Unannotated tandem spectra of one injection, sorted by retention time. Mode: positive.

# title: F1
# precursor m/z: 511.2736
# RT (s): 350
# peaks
• pk 91.0525 452
• pk 104.1065 651
• pk 111.0792 492
• pk 120.0984 452
• pk 125.0936 444
• pk 128.9536 405
• pk 145.1028 444
• pk 146.1033 436
• pk 147.1180 1000
• pk 163.1129 492
• pk 175.1118 492
• pk 175.1458 436
• pk 177.1296 405
• pk 184.1185 500
• pk 187.1496 532
• pk 199.1548 405
• pk 205.0880 492
• pk 213.1630 730
• pk 214.1637 389
• pk 217.1887 413
• pk 241.1528 444
• pk 241.1930 675
• pk 242.1118 500
• pk 259.2055 603
• pk 265.1477 405
• pk 267.1509 397
• pk 278.2253 429
• pk 323.2245 421
• pk 348.2685 667
• pk 349.1307 516
• pk 349.2504 444
• pk 363.1880 524
• pk 407.2734 476
• pk 437.2780 405
• pk 468.3058 397
• pk 479.3305 405

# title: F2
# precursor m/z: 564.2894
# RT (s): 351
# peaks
• pk 104.1065 448
• pk 105.1104 73
• pk 129.9909 91
• pk 146.9798 223
• pk 147.9939 102
• pk 170.9757 91
• pk 221.1191 93
• pk 230.0862 81
• pk 250.1615 73
• pk 259.0682 103
• pk 265.1188 85
• pk 268.2061 88
• pk 273.1699 70
• pk 290.1958 85
• pk 315.1010 82
• pk 335.1873 85
• pk 338.1304 106
• pk 365.2165 72
• pk 379.8351 76
• pk 381.2521 67
• pk 392.0328 76
• pk 408.2102 69
• pk 414.6568 67
• pk 429.2216 76
• pk 431.9968 87
• pk 434.1877 67
• pk 460.3343 81
• pk 468.2460 72
• pk 478.3033 81
• pk 505.2337 1000
• pk 505.2976 145
• pk 506.2371 276
• pk 507.2417 105
• pk 508.7750 67
• pk 519.1157 67
• pk 561.3441 100

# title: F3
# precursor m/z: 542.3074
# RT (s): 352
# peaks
• pk 96.9288 66
• pk 104.1067 358
• pk 105.1100 91
• pk 123.0564 55
• pk 125.0001 144
• pk 153.0921 73
• pk 156.0688 69
• pk 156.9451 52
• pk 165.0478 79
• pk 181.0231 51
• pk 184.0749 1000
• pk 185.0792 152
• pk 186.0785 56
• pk 258.1099 64
• pk 259.1192 65
• pk 263.1585 71
• pk 295.1766 56
• pk 300.0898 79
• pk 323.2353 52
• pk 335.2780 53
• pk 339.2178 55
• pk 351.1230 53
• pk 357.1902 51
• pk 358.2479 58
• pk 359.2544 58
• pk 393.2628 79
• pk 395.4879 90
• pk 468.8228 92
• pk 481.2408 64
• pk 481.2976 58
• pk 482.2304 109
• pk 482.2661 146
• pk 484.2974 73
• pk 500.1434 64
• pk 524.3028 123
• pk 525.3113 69

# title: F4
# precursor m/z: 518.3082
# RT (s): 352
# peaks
• pk 95.0880 125
• pk 104.1074 429
• pk 122.1045 148
• pk 125.0001 121
• pk 158.9611 129
• pk 166.0618 119
• pk 179.1137 113
• pk 181.0338 103
• pk 184.0738 1000
• pk 186.0839 144
• pk 189.0138 109
• pk 190.1290 123
• pk 193.1208 103
• pk 203.0495 119
• pk 216.1459 125
• pk 223.0942 115
• pk 224.1268 127
• pk 226.0886 107
• pk 233.0296 107
• pk 253.0714 123
• pk 258.1015 127
• pk 266.1370 111
• pk 276.1347 115
• pk 278.1291 119
• pk 293.1423 109
• pk 301.8782 123
• pk 314.0488 117
• pk 315.1643 113
• pk 335.2052 129
• pk 335.2635 107
• pk 350.3403 117
• pk 377.3294 123
• pk 437.8275 129
• pk 445.1647 103
• pk 457.2366 175
• pk 485.8051 152

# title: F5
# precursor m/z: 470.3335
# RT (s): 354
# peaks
• pk 111.0415 106
• pk 120.0744 170
• pk 123.0453 113
• pk 133.0859 106
• pk 139.0024 115
• pk 144.1048 140
• pk 181.0339 101
• pk 185.1350 135
• pk 229.1933 118
• pk 233.1116 133
• pk 236.1487 1000
• pk 237.1504 243
• pk 238.1505 152
• pk 242.8836 152
• pk 265.2126 135
• pk 267.0566 140
• pk 288.0096 120
• pk 291.0641 98
• pk 293.0606 101
• pk 296.1554 113
• pk 299.3525 91
• pk 309.1097 145
• pk 309.2357 91
• pk 310.2409 111
• pk 315.0866 98
• pk 315.1643 236
• pk 343.1143 150
• pk 347.1664 142
• pk 408.2380 103
• pk 413.2312 145
• pk 415.1672 147
• pk 415.2199 101
• pk 452.3328 209
• pk 453.3392 182
• pk 468.1767 138
• pk 468.3231 96

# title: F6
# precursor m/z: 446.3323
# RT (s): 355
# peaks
• pk 109.0665 191
• pk 115.0789 214
• pk 144.1032 505
• pk 155.0015 165
• pk 157.0125 146
• pk 159.0113 162
• pk 169.0138 152
• pk 195.9938 236
• pk 212.2111 162
• pk 220.9620 181
• pk 221.1218 168
• pk 223.8766 126
• pk 230.0256 136
• pk 236.1512 1000
• pk 237.1518 311
• pk 238.1644 162
• pk 239.8751 175
• pk 239.9059 178
• pk 273.1630 168
• pk 275.1269 233
• pk 279.0891 133
• pk 279.1523 149
• pk 286.1146 194
• pk 287.1524 126
• pk 307.1534 168
• pk 310.9669 159
• pk 330.8217 136
• pk 333.1642 191
• pk 335.1942 126
• pk 341.2698 149
• pk 361.2752 197
• pk 362.8505 210
• pk 405.2277 194
• pk 412.3052 126
• pk 421.0187 188
• pk 429.3449 139

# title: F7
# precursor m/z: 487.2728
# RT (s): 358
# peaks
• pk 104.1089 671
• pk 109.0332 645
• pk 123.0762 553
• pk 137.1328 645
• pk 139.0752 605
• pk 155.0684 513
• pk 159.1217 974
• pk 201.0975 934
• pk 217.1928 671
• pk 220.9562 500
• pk 225.1440 697
• pk 235.2068 592
• pk 245.1561 776
• pk 262.9487 579
• pk 267.1217 619
• pk 273.1499 487
• pk 279.0393 619
• pk 282.2867 869
• pk 293.1969 684
• pk 305.1373 605
• pk 309.2476 1000
• pk 323.1387 513
• pk 335.0886 513
• pk 340.8840 526
• pk 350.9068 645
• pk 361.1959 513
• pk 370.8361 460
• pk 373.3275 592
• pk 389.2398 474
• pk 391.1661 474
• pk 393.1958 592
• pk 410.1623 1000
• pk 411.0898 697
• pk 425.1812 671
• pk 429.2213 631
• pk 470.2157 684

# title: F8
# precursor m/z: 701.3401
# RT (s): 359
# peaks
• pk 233.0661 693
• pk 263.1424 800
• pk 288.9257 493
• pk 307.2197 640
• pk 309.2112 547
• pk 323.1352 747
• pk 327.2299 520
• pk 333.1860 840
• pk 341.1707 507
• pk 343.1807 547
• pk 344.8824 667
• pk 378.2424 720
• pk 379.1564 587
• pk 384.1855 1000
• pk 395.1437 600
• pk 401.2036 614
• pk 406.2059 627
• pk 407.2053 547
• pk 437.2157 840
• pk 478.8645 507
• pk 480.8655 640
• pk 482.8183 640
• pk 487.2933 720
• pk 515.1192 787
• pk 519.1743 467
• pk 522.2987 640
• pk 529.2394 493
• pk 530.7926 920
• pk 531.3751 654
• pk 537.2264 520
• pk 547.1989 600
• pk 552.1447 707
• pk 658.6875 480
• pk 684.2754 600
• pk 684.3649 667
• pk 699.7084 547

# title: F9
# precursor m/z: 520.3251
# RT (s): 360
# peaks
• pk 113.0956 214
• pk 122.0297 128
• pk 145.0213 156
• pk 163.0748 115
• pk 181.1275 144
• pk 184.0749 1000
• pk 187.1115 118
• pk 195.1005 141
• pk 233.0751 217
• pk 235.1640 134
• pk 239.0897 160
• pk 259.0615 153
• pk 265.1541 166
• pk 319.1905 147
• pk 332.8990 160
• pk 333.2056 172
• pk 335.2160 166
• pk 337.2852 195
• pk 338.8770 121
• pk 339.9109 224
• pk 352.8704 144
• pk 354.9970 144
• pk 367.2384 185
• pk 378.2655 125
• pk 378.8773 150
• pk 385.3701 156
• pk 387.8980 204
• pk 393.2627 125
• pk 414.8387 160
• pk 416.1287 134
• pk 420.0229 188
• pk 433.1635 131
• pk 461.2566 118
• pk 476.1985 163
• pk 493.0077 163
• pk 517.3754 121

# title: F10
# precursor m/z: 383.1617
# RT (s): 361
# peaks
• pk 114.0161 103
• pk 124.0341 111
• pk 131.0011 168
• pk 145.1013 160
• pk 146.0681 105
• pk 147.0313 214
• pk 158.9958 114
• pk 160.0519 113
• pk 173.0125 111
• pk 185.1303 100
• pk 189.0165 113
• pk 191.0333 119
• pk 212.1192 101
• pk 217.0352 152
• pk 219.0257 100
• pk 219.0496 191
• pk 221.0301 100
• pk 221.1207 345
• pk 228.0563 240
• pk 242.0840 111
• pk 242.1366 100
• pk 275.0471 108
• pk 279.1024 100
• pk 290.0193 106
• pk 293.0541 335
• pk 302.1466 1000
• pk 303.1465 283
• pk 304.1347 144
• pk 314.1581 108
• pk 315.1430 103
• pk 323.1530 108
• pk 330.1379 103
• pk 363.1880 155
• pk 367.1919 160
• pk 368.1978 201
• pk 374.1719 219

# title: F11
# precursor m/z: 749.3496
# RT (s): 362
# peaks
• pk 139.0800 1000
• pk 141.1247 771
• pk 182.0208 581
• pk 213.0268 487
• pk 250.8951 608
• pk 255.1210 379
• pk 282.0128 473
• pk 335.1655 527
• pk 362.2371 433
• pk 363.1429 446
• pk 364.0233 730
• pk 373.9010 500
• pk 373.9279 338
• pk 392.2575 554
• pk 413.2155 433
• pk 446.2129 487
• pk 448.1656 622
• pk 450.1902 541
• pk 467.2820 554
• pk 468.1858 622
• pk 491.2469 581
• pk 529.8719 351
• pk 532.7896 744
• pk 539.3741 676
• pk 576.8066 595
• pk 587.3408 500
• pk 591.3169 541
• pk 592.7308 622
• pk 594.9034 460
• pk 615.8503 446
• pk 624.2947 581
• pk 672.8297 379
• pk 706.9980 676
• pk 745.3938 730
• pk 747.2640 541
• pk 747.4436 554

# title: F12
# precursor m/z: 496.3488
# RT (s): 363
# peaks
• pk 123.0720 66
• pk 124.0431 58
• pk 162.1129 66
• pk 194.9062 64
• pk 200.1337 71
• pk 230.9353 59
• pk 233.0663 57
• pk 236.1499 1000
• pk 237.1567 75
• pk 238.1524 96
• pk 239.2316 55
• pk 257.0797 61
• pk 267.1252 58
• pk 274.1543 65
• pk 279.1360 64
• pk 287.0381 61
• pk 289.1391 58
• pk 295.3138 76
• pk 301.0527 56
• pk 302.8925 54
• pk 307.2131 55
• pk 316.1511 65
• pk 323.1856 56
• pk 334.8923 65
• pk 335.2602 89
• pk 337.9585 58
• pk 352.2319 69
• pk 376.1903 69
• pk 417.2952 58
• pk 434.3604 75
• pk 435.3123 54
• pk 458.7986 58
• pk 478.3487 110
• pk 479.3481 78
• pk 480.3657 96
• pk 492.5269 58

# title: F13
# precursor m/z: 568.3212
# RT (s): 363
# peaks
• pk 104.1054 80
• pk 107.0887 65
• pk 115.0769 63
• pk 129.0759 59
• pk 132.9896 78
• pk 145.1125 70
• pk 146.9789 109
• pk 150.1371 56
• pk 154.0962 57
• pk 158.9663 66
• pk 173.0246 75
• pk 184.0740 1000
• pk 185.0770 219
• pk 186.0806 66
• pk 200.9312 57
• pk 204.9171 59
• pk 240.1097 69
• pk 258.1146 59
• pk 260.0494 68
• pk 283.1068 60
• pk 287.1763 57
• pk 294.9377 62
• pk 297.1600 61
• pk 320.1481 66
• pk 321.1245 70
• pk 327.1763 66
• pk 339.1632 68
• pk 348.2170 56
• pk 370.1776 63
• pk 379.1645 60
• pk 456.8058 80
• pk 458.0401 59
• pk 487.2893 110
• pk 503.2689 73
• pk 509.2511 73
• pk 565.3073 61

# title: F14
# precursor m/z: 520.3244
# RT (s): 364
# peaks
• pk 98.9715 44
• pk 104.1071 361
• pk 109.0333 59
• pk 120.0876 35
• pk 125.0023 53
• pk 127.0445 65
• pk 145.1006 35
• pk 163.0166 62
• pk 181.0287 41
• pk 184.0738 1000
• pk 185.0791 57
• pk 186.0787 57
• pk 189.0496 61
• pk 202.0612 46
• pk 223.1479 42
• pk 234.1644 40
• pk 237.1002 46
• pk 239.0870 51
• pk 258.1090 49
• pk 279.1227 45
• pk 285.2404 57
• pk 317.1462 62
• pk 325.1815 52
• pk 334.1716 49
• pk 349.1684 89
• pk 349.2018 42
• pk 382.1815 57
• pk 405.2202 47
• pk 408.2425 37
• pk 420.1581 57
• pk 431.2825 76
• pk 432.2835 45
• pk 433.2745 38
• pk 462.2879 43
• pk 503.3416 40
• pk 518.3679 55

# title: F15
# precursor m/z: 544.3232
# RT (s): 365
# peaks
• pk 95.0831 46
• pk 97.0759 40
• pk 104.1077 361
• pk 105.1114 39
• pk 107.9677 58
• pk 119.0864 35
• pk 125.0008 78
• pk 144.0905 30
• pk 146.9823 31
• pk 163.1155 34
• pk 166.0670 34
• pk 167.1073 34
• pk 184.0747 1000
• pk 185.0767 63
• pk 197.1211 34
• pk 212.1067 33
• pk 248.9253 37
• pk 258.1093 131
• pk 287.2131 33
• pk 291.1117 31
• pk 319.2013 35
• pk 353.1584 34
• pk 357.0172 30
• pk 362.2784 33
• pk 373.1967 33
• pk 386.9893 43
• pk 405.2238 31
• pk 439.2362 36
• pk 439.2988 36
• pk 442.4872 39
• pk 483.2471 111
• pk 486.2571 39
• pk 526.3300 115
• pk 527.3307 63
• pk 541.3257 35
• pk 542.3092 33

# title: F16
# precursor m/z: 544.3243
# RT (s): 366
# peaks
• pk 95.0978 56
• pk 104.1064 315
• pk 105.0737 53
• pk 124.0475 54
• pk 135.0423 56
• pk 163.1105 56
• pk 184.0741 1000
• pk 185.0742 239
• pk 186.0732 49
• pk 195.1452 61
• pk 213.0645 49
• pk 218.1961 53
• pk 222.0878 66
• pk 226.0828 47
• pk 245.2311 74
• pk 249.1831 58
• pk 258.1141 130
• pk 311.0339 52
• pk 323.1140 77
• pk 350.1656 78
• pk 361.8432 58
• pk 362.8812 54
• pk 366.9185 66
• pk 368.0401 70
• pk 373.2124 76
• pk 374.1126 61
• pk 396.4822 56
• pk 433.1019 67
• pk 434.9718 52
• pk 475.3091 60
• pk 484.2509 59
• pk 485.2618 54
• pk 503.1749 48
• pk 526.3257 140
• pk 528.3383 61
• pk 542.2897 61

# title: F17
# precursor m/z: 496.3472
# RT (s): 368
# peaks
• pk 104.1069 57
• pk 105.1104 61
• pk 123.0851 56
• pk 123.1138 61
• pk 125.0011 76
• pk 125.0936 62
• pk 135.0006 52
• pk 137.0591 51
• pk 144.1006 161
• pk 159.1167 61
• pk 161.1339 72
• pk 165.0939 66
• pk 184.0736 1000
• pk 186.0731 52
• pk 235.2343 55
• pk 236.1516 579
• pk 237.1543 223
• pk 249.1954 61
• pk 261.1414 70
• pk 315.1431 71
• pk 361.2904 54
• pk 372.1440 54
• pk 374.8517 55
• pk 377.2097 55
• pk 378.2695 55
• pk 383.2011 57
• pk 384.2108 58
• pk 409.8359 58
• pk 410.1744 52
• pk 436.8745 55
• pk 437.2537 56
• pk 464.2977 79
• pk 478.3539 121
• pk 479.3506 275
• pk 494.2814 66
• pk 494.3521 52

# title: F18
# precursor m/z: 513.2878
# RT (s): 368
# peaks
• pk 104.1028 1000
• pk 105.0675 828
• pk 133.0996 671
• pk 140.0839 729
• pk 155.0660 914
• pk 163.0062 614
• pk 170.9964 643
• pk 179.0977 671
• pk 183.1393 828
• pk 191.0659 700
• pk 201.1596 571
• pk 204.0660 657
• pk 211.1022 643
• pk 211.1311 614
• pk 220.9355 786
• pk 235.1305 528
• pk 253.1411 600
• pk 263.1617 771
• pk 285.2200 643
• pk 289.2471 557
• pk 295.2314 700
• pk 295.9773 671
• pk 297.2867 543
• pk 302.8888 643
• pk 350.8211 557
• pk 350.9888 700
• pk 352.8668 557
• pk 358.7793 885
• pk 392.9354 828
• pk 422.8952 714
• pk 423.8248 628
• pk 424.4887 586
• pk 464.8283 786
• pk 472.9731 942
• pk 491.2023 914
• pk 511.3411 543

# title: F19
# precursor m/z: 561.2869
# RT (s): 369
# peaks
• pk 104.1064 1000
• pk 105.1103 140
• pk 106.1125 110
• pk 132.1022 627
• pk 133.1088 96
• pk 135.0768 119
• pk 160.0947 135
• pk 161.1338 163
• pk 164.9174 94
• pk 177.1295 105
• pk 181.0873 101
• pk 184.0614 108
• pk 203.0381 114
• pk 206.9331 119
• pk 215.0208 96
• pk 220.9324 94
• pk 231.0015 101
• pk 241.1435 108
• pk 248.0499 98
• pk 259.0775 128
• pk 267.0793 151
• pk 293.1354 204
• pk 317.2060 112
• pk 332.1985 94
• pk 343.1547 103
• pk 379.2065 124
• pk 392.2057 151
• pk 406.2739 96
• pk 419.1993 103
• pk 434.8094 101
• pk 440.8767 110
• pk 485.3007 101
• pk 503.3171 101
• pk 531.2556 128
• pk 556.7415 142
• pk 559.2784 101

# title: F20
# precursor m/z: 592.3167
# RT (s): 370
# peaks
• pk 104.1004 240
• pk 136.0872 168
• pk 137.0570 158
• pk 145.1003 185
• pk 146.9823 1000
• pk 150.0686 168
• pk 151.1358 250
• pk 164.9864 202
• pk 179.1376 158
• pk 191.0768 158
• pk 208.0033 182
• pk 237.1132 168
• pk 253.1378 178
• pk 293.1320 192
• pk 313.2557 226
• pk 316.9154 219
• pk 331.9012 205
• pk 332.2638 178
• pk 342.8709 161
• pk 348.2425 175
• pk 359.1524 192
• pk 361.2323 195
• pk 375.2138 168
• pk 387.2836 253
• pk 391.2202 171
• pk 399.0895 243
• pk 405.3278 202
• pk 409.2771 483
• pk 503.2708 164
• pk 523.7913 247
• pk 531.2399 312
• pk 532.2666 178
• pk 533.2639 414
• pk 535.2780 185
• pk 589.3607 161
• pk 592.3254 305

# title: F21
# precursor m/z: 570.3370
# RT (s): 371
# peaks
• pk 104.1057 115
• pk 107.9637 48
• pk 119.0844 74
• pk 147.0054 57
• pk 155.0116 54
• pk 173.0246 48
• pk 175.0699 65
• pk 184.0743 1000
• pk 185.0816 57
• pk 204.0492 48
• pk 219.1379 53
• pk 225.1055 51
• pk 236.0289 48
• pk 242.2052 48
• pk 279.1693 55
• pk 296.0667 49
• pk 300.9182 56
• pk 331.2639 54
• pk 349.1614 47
• pk 363.2884 49
• pk 367.1971 58
• pk 369.0490 66
• pk 371.1854 74
• pk 376.2638 54
• pk 387.2917 52
• pk 388.2829 101
• pk 403.8354 47
• pk 405.3405 56
• pk 424.7846 54
• pk 474.3076 53
• pk 475.2096 71
• pk 485.1481 52
• pk 487.3203 71
• pk 507.3174 47
• pk 567.3897 87
• pk 568.3420 107

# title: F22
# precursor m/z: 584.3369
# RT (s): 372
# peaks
• pk 164.9075 74
• pk 166.9918 78
• pk 184.0834 75
• pk 185.0513 98
• pk 223.0737 71
• pk 223.0946 85
• pk 239.0902 66
• pk 265.1060 78
• pk 270.9904 100
• pk 293.0542 66
• pk 297.1327 72
• pk 302.1070 80
• pk 303.7037 86
• pk 321.2032 69
• pk 323.2680 111
• pk 366.2292 68
• pk 367.1926 75
• pk 372.1715 74
• pk 398.8638 82
• pk 418.2188 68
• pk 425.2691 68
• pk 441.2747 75
• pk 443.9585 75
• pk 449.2788 80
• pk 453.3079 68
• pk 481.2603 263
• pk 482.2575 82
• pk 483.2652 69
• pk 504.9983 94
• pk 505.2130 78
• pk 525.2829 1000
• pk 526.2849 557
• pk 527.3000 74
• pk 544.3608 112
• pk 562.3541 85
• pk 563.3713 68

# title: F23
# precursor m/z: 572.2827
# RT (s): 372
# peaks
• pk 98.9847 41
• pk 104.1077 399
• pk 105.1111 28
• pk 106.0502 20
• pk 117.0709 22
• pk 125.0005 34
• pk 131.0802 21
• pk 133.1015 34
• pk 135.9714 20
• pk 149.0685 20
• pk 155.0076 36
• pk 157.1034 36
• pk 161.1359 57
• pk 163.1208 20
• pk 166.0663 30
• pk 173.0229 80
• pk 173.1361 25
• pk 174.0182 21
• pk 175.1482 22
• pk 184.0750 1000
• pk 185.0771 116
• pk 187.1456 27
• pk 188.1559 21
• pk 199.1502 19
• pk 223.0440 23
• pk 258.1118 88
• pk 267.2230 20
• pk 292.1997 22
• pk 313.2570 41
• pk 316.2044 20
• pk 387.2885 147
• pk 388.2941 55
• pk 474.3208 19
• pk 552.3410 52
• pk 553.3504 48
• pk 570.3576 128

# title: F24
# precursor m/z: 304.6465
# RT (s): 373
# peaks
• pk 104.1075 454
• pk 112.9931 450
• pk 117.0742 433
• pk 121.0229 267
• pk 130.0321 337
• pk 136.9291 417
• pk 138.9392 242
• pk 139.0354 292
• pk 141.0396 267
• pk 156.0938 267
• pk 158.0385 492
• pk 163.9606 238
• pk 171.0251 262
• pk 179.0340 233
• pk 180.0366 279
• pk 184.0728 1000
• pk 185.0814 233
• pk 192.9564 363
• pk 195.0479 225
• pk 198.9708 250
• pk 201.0920 250
• pk 208.0099 271
• pk 210.9705 671
• pk 220.0728 250
• pk 223.0647 254
• pk 232.9539 254
• pk 233.2456 229
• pk 240.0234 246
• pk 240.0919 250
• pk 245.0785 229
• pk 249.1015 271
• pk 294.0088 262
• pk 295.1291 267
• pk 296.0580 312
• pk 298.1179 225

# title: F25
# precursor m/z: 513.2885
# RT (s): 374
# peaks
• pk 104.1101 1000
• pk 105.1064 537
• pk 123.0764 495
• pk 125.0937 453
• pk 141.0160 579
• pk 169.0322 432
• pk 179.1379 505
• pk 184.0687 579
• pk 185.0458 484
• pk 235.1460 453
• pk 236.0961 516
• pk 237.1155 432
• pk 255.1401 537
• pk 293.0643 463
• pk 299.1324 495
• pk 314.9315 474
• pk 319.2194 495
• pk 325.1635 453
• pk 331.8437 621
• pk 333.1246 505
• pk 347.1965 432
• pk 351.2540 453
• pk 356.6680 779
• pk 363.1733 547
• pk 364.7945 653
• pk 369.2018 547
• pk 375.0371 516
• pk 385.1753 516
• pk 407.2418 621
• pk 421.8445 474
• pk 426.3445 590
• pk 427.2655 495
• pk 452.8925 632
• pk 453.2661 505
• pk 456.1765 610
• pk 478.3208 621

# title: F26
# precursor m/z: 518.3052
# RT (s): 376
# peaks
• pk 101.0572 191
• pk 104.1079 1000
• pk 139.1104 169
• pk 146.9794 297
• pk 158.9611 169
• pk 173.1317 137
• pk 184.0723 120
• pk 202.9984 146
• pk 209.1146 131
• pk 236.1547 120
• pk 273.1433 149
• pk 293.0572 154
• pk 313.2767 240
• pk 315.1855 149
• pk 329.1876 191
• pk 337.1902 151
• pk 353.0275 129
• pk 376.8734 211
• pk 377.3604 146
• pk 389.2044 171
• pk 389.2437 151
• pk 391.8906 169
• pk 417.3006 271
• pk 431.1406 123
• pk 433.2942 254
• pk 459.2488 711
• pk 460.2533 403
• pk 461.2470 229
• pk 461.2701 243
• pk 462.2617 143
• pk 475.8078 154
• pk 477.3545 143
• pk 495.2729 140
• pk 497.1659 166
• pk 503.3039 140
• pk 518.3012 140

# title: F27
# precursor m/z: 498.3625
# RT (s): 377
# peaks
• pk 44.9809 64
• pk 102.0559 67
• pk 104.1080 388
• pk 105.1143 75
• pk 119.0732 60
• pk 121.1036 67
• pk 125.0006 126
• pk 140.0177 60
• pk 184.0744 727
• pk 185.0785 63
• pk 186.0810 80
• pk 197.0762 92
• pk 202.0523 73
• pk 215.1257 65
• pk 228.9521 62
• pk 236.1494 1000
• pk 237.1561 108
• pk 238.1458 67
• pk 243.0757 81
• pk 258.1146 63
• pk 260.9964 62
• pk 263.1227 80
• pk 265.1798 68
• pk 285.9595 65
• pk 320.8564 67
• pk 336.8611 76
• pk 407.2811 60
• pk 433.1384 82
• pk 446.8301 63
• pk 447.2383 63
• pk 478.3459 63
• pk 480.3692 189
• pk 481.3727 70
• pk 481.4107 68
• pk 483.2420 77
• pk 496.3304 114

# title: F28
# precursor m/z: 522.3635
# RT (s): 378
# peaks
• pk 98.9871 48
• pk 113.0587 60
• pk 119.0862 49
• pk 121.1036 82
• pk 123.0827 46
• pk 162.1159 67
• pk 181.0819 47
• pk 184.0760 131
• pk 187.9780 48
• pk 193.0515 48
• pk 195.1198 57
• pk 218.1424 55
• pk 236.1496 1000
• pk 237.1539 227
• pk 238.1533 47
• pk 245.2231 54
• pk 277.1705 53
• pk 284.1787 61
• pk 295.1729 55
• pk 301.0452 58
• pk 307.1601 46
• pk 307.1880 50
• pk 309.8832 53
• pk 340.3020 55
• pk 356.3817 54
• pk 376.1586 56
• pk 417.2942 119
• pk 418.2950 55
• pk 420.3408 51
• pk 433.2875 67
• pk 443.3243 57
• pk 503.3436 50
• pk 504.3627 203
• pk 505.3694 163
• pk 520.2670 55
• pk 520.3492 47

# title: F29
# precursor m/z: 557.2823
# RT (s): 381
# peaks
• pk 95.0897 122
• pk 96.0898 120
• pk 109.0313 132
• pk 110.0369 112
• pk 126.0924 174
• pk 137.1333 125
• pk 153.0967 115
• pk 155.0060 127
• pk 155.1771 135
• pk 197.0982 193
• pk 206.1632 132
• pk 221.2307 127
• pk 239.2397 416
• pk 240.2414 135
• pk 257.2465 142
• pk 271.9828 147
• pk 277.9425 142
• pk 280.1166 122
• pk 294.1237 154
• pk 296.0210 137
• pk 300.9031 120
• pk 307.1945 135
• pk 313.2719 1000
• pk 314.2699 237
• pk 315.2836 144
• pk 339.1729 135
• pk 349.1261 125
• pk 358.1528 132
• pk 425.2998 135
• pk 438.2971 147
• pk 439.2433 127
• pk 442.5194 127
• pk 444.8543 115
• pk 445.1146 115
• pk 506.8986 142
• pk 555.2902 132

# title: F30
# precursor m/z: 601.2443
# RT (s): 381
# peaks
• pk 104.1076 539
• pk 107.0883 529
• pk 126.0857 520
• pk 143.0837 588
• pk 158.9983 559
• pk 171.0948 510
• pk 205.1557 480
• pk 205.1985 490
• pk 215.1808 510
• pk 221.0739 490
• pk 221.1597 588
• pk 230.0431 461
• pk 269.1903 618
• pk 270.9859 578
• pk 279.2280 500
• pk 307.1735 657
• pk 313.2831 441
• pk 318.2092 529
• pk 319.2182 490
• pk 330.8788 461
• pk 338.1255 559
• pk 339.2852 1000
• pk 349.2042 480
• pk 353.1387 529
• pk 359.1327 667
• pk 360.8810 510
• pk 393.2460 637
• pk 421.1851 500
• pk 441.2393 480
• pk 445.2700 980
• pk 449.7874 451
• pk 483.2499 500
• pk 489.2841 451
• pk 516.2068 451
• pk 517.1161 500
• pk 583.3229 441

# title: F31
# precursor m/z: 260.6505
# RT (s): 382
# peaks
• pk 101.0592 209
• pk 102.9242 151
• pk 104.1065 432
• pk 105.1135 171
• pk 112.9909 429
• pk 118.9207 394
• pk 122.9791 156
• pk 124.9986 171
• pk 136.9327 1000
• pk 138.9352 177
• pk 140.0344 191
• pk 142.0766 188
• pk 148.0374 177
• pk 149.0124 168
• pk 151.0185 186
• pk 152.9543 162
• pk 153.0134 154
• pk 154.9439 310
• pk 156.9452 200
• pk 158.0416 159
• pk 158.9410 154
• pk 162.9487 296
• pk 172.9538 258
• pk 180.9616 420
• pk 184.0721 684
• pk 190.9658 156
• pk 192.9606 496
• pk 193.9680 162
• pk 194.9866 171
• pk 198.9718 359
• pk 204.0091 183
• pk 210.9683 162
• pk 228.9764 328
• pk 231.0621 203
• pk 231.0924 177
• pk 254.9896 156

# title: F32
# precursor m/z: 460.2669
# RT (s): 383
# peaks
• pk 92.9653 31
• pk 111.0101 48
• pk 120.9662 59
• pk 136.9262 29
• pk 145.9983 130
• pk 160.9976 29
• pk 176.9936 807
• pk 177.0476 33
• pk 177.0953 49
• pk 177.9962 50
• pk 185.0809 34
• pk 195.0028 88
• pk 210.9678 43
• pk 231.0683 33
• pk 235.0025 37
• pk 252.9227 36
• pk 258.9336 36
• pk 266.2842 47
• pk 267.2779 29
• pk 319.2690 32
• pk 320.2690 33
• pk 337.2723 193
• pk 338.2824 46
• pk 346.9812 30
• pk 364.9707 40
• pk 375.2990 35
• pk 400.2249 31
• pk 401.2357 46
• pk 417.2381 1000
• pk 417.7016 33
• pk 418.2429 261
• pk 419.2476 49
• pk 420.2243 30
• pk 435.2041 29
• pk 454.2060 32
• pk 460.2735 30

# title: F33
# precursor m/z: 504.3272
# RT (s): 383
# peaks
• pk 98.9734 40
• pk 104.0582 35
• pk 104.1075 316
• pk 105.1115 45
• pk 106.1126 43
• pk 124.0829 40
• pk 146.9831 78
• pk 153.1636 47
• pk 193.0545 43
• pk 194.0568 44
• pk 207.0793 40
• pk 216.9874 46
• pk 235.1237 35
• pk 235.9950 33
• pk 240.9987 39
• pk 252.9291 34
• pk 253.0557 37
• pk 282.1497 35
• pk 285.9835 38
• pk 306.9304 37
• pk 311.2549 40
• pk 321.1635 38
• pk 329.1408 42
• pk 342.1530 37
• pk 349.2239 35
• pk 352.1196 40
• pk 375.2719 33
• pk 390.2182 35
• pk 401.2376 96
• pk 414.8552 44
• pk 418.2305 38
• pk 441.2281 39
• pk 445.2686 1000
• pk 445.3527 33
• pk 446.2731 239
• pk 447.2862 80

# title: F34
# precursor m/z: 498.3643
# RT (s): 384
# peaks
• pk 104.1105 67
• pk 105.1145 84
• pk 123.1204 64
• pk 125.0914 67
• pk 131.0709 90
• pk 139.0095 68
• pk 144.0991 203
• pk 176.9946 99
• pk 184.0718 148
• pk 198.9640 72
• pk 200.1279 64
• pk 204.0348 93
• pk 226.9543 72
• pk 236.1494 1000
• pk 236.2152 91
• pk 237.1572 116
• pk 253.1127 58
• pk 272.9823 67
• pk 281.1410 63
• pk 332.0973 71
• pk 335.9053 61
• pk 337.2766 106
• pk 351.0598 83
• pk 365.1555 72
• pk 374.3203 72
• pk 383.2169 60
• pk 451.2631 90
• pk 457.2479 61
• pk 461.2398 64
• pk 480.3661 163
• pk 481.3712 101
• pk 482.3943 68
• pk 486.8543 72
• pk 495.4016 71
• pk 496.3633 64
• pk 496.8600 72

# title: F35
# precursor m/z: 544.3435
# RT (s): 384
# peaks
• pk 104.1047 159
• pk 135.1186 126
• pk 146.9836 154
• pk 166.0619 131
• pk 214.9626 146
• pk 228.0650 126
• pk 234.1977 141
• pk 243.0078 172
• pk 247.9720 129
• pk 318.8779 170
• pk 328.0405 190
• pk 352.2652 149
• pk 364.9806 149
• pk 371.2234 139
• pk 375.2488 144
• pk 376.8968 134
• pk 380.8674 141
• pk 388.0982 141
• pk 422.1999 141
• pk 424.4807 126
• pk 441.2972 221
• pk 442.3103 188
• pk 442.4790 136
• pk 454.7194 139
• pk 457.2923 1000
• pk 458.2951 414
• pk 459.2929 134
• pk 480.9836 152
• pk 482.1671 165
• pk 482.2614 414
• pk 483.1683 126
• pk 483.4440 146
• pk 485.2660 445
• pk 486.2661 206
• pk 525.2352 159
• pk 542.2477 141

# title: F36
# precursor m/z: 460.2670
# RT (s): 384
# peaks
• pk 120.9653 171
• pk 123.9963 55
• pk 132.1049 77
• pk 138.9765 45
• pk 145.9974 55
• pk 158.9836 48
• pk 176.9932 896
• pk 180.0016 74
• pk 195.0045 90
• pk 216.9863 40
• pk 220.0379 77
• pk 221.0773 58
• pk 235.1090 41
• pk 244.9098 43
• pk 249.1607 40
• pk 266.2866 87
• pk 275.1829 41
• pk 282.1594 53
• pk 291.1081 58
• pk 292.1276 44
• pk 303.0825 52
• pk 304.2339 46
• pk 319.2743 45
• pk 337.2673 79
• pk 338.2836 48
• pk 349.3835 51
• pk 399.2260 41
• pk 401.2751 45
• pk 403.1989 44
• pk 403.2748 44
• pk 405.1954 45
• pk 413.2390 42
• pk 417.2404 1000
• pk 418.2411 283
• pk 419.2408 45
• pk 420.2552 53

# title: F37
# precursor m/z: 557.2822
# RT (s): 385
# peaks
• pk 95.0863 43
• pk 109.0290 58
• pk 109.1019 143
• pk 112.1178 48
• pk 123.1175 143
• pk 125.1334 42
• pk 137.1325 44
• pk 138.1308 48
• pk 153.0551 65
• pk 155.1848 51
• pk 159.0664 53
• pk 163.0798 42
• pk 166.1694 42
• pk 169.1535 50
• pk 191.0016 103
• pk 209.0172 52
• pk 213.1542 47
• pk 221.2227 94
• pk 239.2390 654
• pk 240.2423 119
• pk 241.2449 84
• pk 257.2491 232
• pk 272.9623 44
• pk 275.2577 54
• pk 279.1222 51
• pk 313.2747 1000
• pk 314.2742 160
• pk 315.2825 42
• pk 347.2100 46
• pk 351.1974 42
• pk 357.2013 49
• pk 387.2888 81
• pk 388.2899 46
• pk 398.8549 57
• pk 446.2541 42
• pk 521.3527 53

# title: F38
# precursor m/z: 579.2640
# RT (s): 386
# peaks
• pk 104.9614 31
• pk 133.0283 45
• pk 149.0199 146
• pk 150.0295 31
• pk 155.1079 32
• pk 195.0948 32
• pk 204.1824 39
• pk 212.9955 33
• pk 229.0124 31
• pk 230.9951 98
• pk 234.9716 33
• pk 249.0080 77
• pk 249.1167 31
• pk 314.2955 33
• pk 341.0514 97
• pk 342.0656 33
• pk 343.0513 38
• pk 353.2659 1000
• pk 354.2720 197
• pk 355.1624 41
• pk 356.2858 32
• pk 358.1007 40
• pk 361.1766 36
• pk 396.2845 55
• pk 401.1578 39
• pk 419.2766 31
• pk 421.2079 34
• pk 445.3012 36
• pk 453.2771 32
• pk 476.2937 35
• pk 481.3090 32
• pk 492.3095 33
• pk 494.2410 36
• pk 576.3746 53
• pk 577.3778 34
• pk 579.2699 48

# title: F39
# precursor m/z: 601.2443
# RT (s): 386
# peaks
• pk 121.1047 692
• pk 175.0379 519
• pk 189.1614 568
• pk 195.0086 630
• pk 209.9989 729
• pk 223.0316 692
• pk 249.1512 531
• pk 262.9162 741
• pk 265.7246 531
• pk 268.1209 531
• pk 270.9792 827
• pk 277.1805 654
• pk 286.9667 543
• pk 287.1353 642
• pk 289.0641 716
• pk 301.0245 642
• pk 307.0102 618
• pk 311.1071 679
• pk 336.1967 618
• pk 337.2740 543
• pk 339.1772 568
• pk 343.0255 1000
• pk 345.0187 840
• pk 345.9991 654
• pk 349.2680 618
• pk 349.6512 667
• pk 351.1637 605
• pk 367.1809 593
• pk 421.1654 766
• pk 441.2861 630
• pk 443.2615 716
• pk 450.0921 519
• pk 451.2286 766
• pk 460.8888 519
• pk 496.7705 630
• pk 599.3643 630

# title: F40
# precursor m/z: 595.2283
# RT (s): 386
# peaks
• pk 109.0643 336
• pk 120.9711 409
• pk 124.9867 383
• pk 182.9937 423
• pk 184.0721 1000
• pk 191.1400 376
• pk 208.0018 745
• pk 209.1576 409
• pk 210.0075 376
• pk 237.0078 362
• pk 263.1131 651
• pk 263.1615 450
• pk 267.1539 369
• pk 282.9689 389
• pk 300.9923 658
• pk 313.1921 383
• pk 313.8934 356
• pk 345.2369 315
• pk 357.0197 443
• pk 369.2234 409
• pk 375.0479 416
• pk 389.3336 383
• pk 422.2361 430
• pk 435.2076 430
• pk 445.2333 362
• pk 449.1806 329
• pk 452.3030 315
• pk 467.2079 342
• pk 482.2582 389
• pk 509.2719 497
• pk 530.8104 336
• pk 535.2397 450
• pk 539.2667 376
• pk 578.3713 450
• pk 593.3196 322
• pk 593.3811 423

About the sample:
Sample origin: Acropora yongei
Acquired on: maXis
Material: coral tissue extract
Method: C18 UPLC, positive ESI, maXis Q-TOF
Extract: 70% methanol
Project: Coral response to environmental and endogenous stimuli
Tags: coral, bleaching, growth, ontogeny
MassIVE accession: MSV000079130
